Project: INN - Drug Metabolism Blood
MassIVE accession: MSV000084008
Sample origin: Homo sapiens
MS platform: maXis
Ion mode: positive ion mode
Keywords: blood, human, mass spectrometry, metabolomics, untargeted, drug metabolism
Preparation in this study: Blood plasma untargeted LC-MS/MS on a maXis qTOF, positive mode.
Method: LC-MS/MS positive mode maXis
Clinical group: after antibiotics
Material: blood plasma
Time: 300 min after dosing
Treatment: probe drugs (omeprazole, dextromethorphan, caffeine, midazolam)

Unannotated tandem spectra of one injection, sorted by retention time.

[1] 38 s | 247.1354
(103.0552 10)
(114.0548 6)
(132.0653 28)
(133.0614 10)
(160.0629 100)
(161.0581 6)
(166.0731 8)
(184.0935 12)
(212.0135 9)
(230.1051 5)

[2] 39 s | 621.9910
(269.0446 7)
(287.0572 12)
(331.0456 100)
(332.0484 17)
(349.0602 17)
(393.9713 8)
(477.9915 15)
(540.0088 32)
(541.0106 7)
(558.0136 15)

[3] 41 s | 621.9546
(274.9337 9)
(287.0533 21)
(305.0668 13)
(331.0465 100)
(349.0550 19)
(415.9658 9)
(477.9914 22)
(540.0085 47)
(541.0073 14)
(558.0143 14)

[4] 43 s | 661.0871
(293.0892 9)
(309.9682 9)
(315.0782 100)
(316.0845 21)
(317.0888 15)
(368.9971 14)
(423.0335 11)
(528.0386 8)
(546.0467 8)
(661.0815 75)

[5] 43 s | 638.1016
(132.0768 4)
(158.0523 5)
(160.0597 28)
(178.8801 5)
(293.0995 100)
(294.0682 4)
(294.1041 15)
(295.1058 5)
(346.0329 5)
(565.9980 5)

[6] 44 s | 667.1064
(160.0607 12)
(243.0118 34)
(331.0439 11)
(337.0843 12)
(375.0102 31)
(621.9570 12)
(622.0308 100)
(623.0236 18)
(624.0276 19)
(665.1182 11)

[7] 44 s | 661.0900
(249.9642 12)
(315.0822 67)
(368.9890 8)
(457.0241 8)
(460.0368 8)
(528.0516 7)
(599.0787 8)
(618.0618 11)
(622.0222 10)
(661.0812 100)

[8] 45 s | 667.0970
(291.9444 5)
(293.0968 10)
(315.0796 11)
(377.0258 7)
(518.6260 5)
(620.6677 4)
(622.0305 100)
(623.0193 9)
(623.0503 9)
(647.1069 13)

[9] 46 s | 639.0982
(160.0620 66)
(161.0642 11)
(293.0271 7)
(293.0984 100)
(294.1017 13)
(332.0389 11)
(347.0171 4)
(348.9403 6)
(349.0204 13)

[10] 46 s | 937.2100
(293.1004 36)
(315.0857 22)
(349.0176 28)
(353.0289 46)
(354.0407 9)
(371.0377 13)
(645.1190 100)
(646.1116 31)
(647.1434 11)
(651.1423 12)

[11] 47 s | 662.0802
(315.0800 100)
(317.0881 22)
(375.0192 16)
(416.0486 21)
(430.0402 15)
(456.0128 22)
(520.0759 19)
(546.0462 24)
(622.0347 98)
(662.0798 75)

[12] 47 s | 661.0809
(199.9658 8)
(293.1021 7)
(315.0801 100)
(317.0782 8)
(378.0690 6)
(518.0421 8)
(528.0522 9)
(546.0574 10)
(622.0255 8)
(661.0796 56)
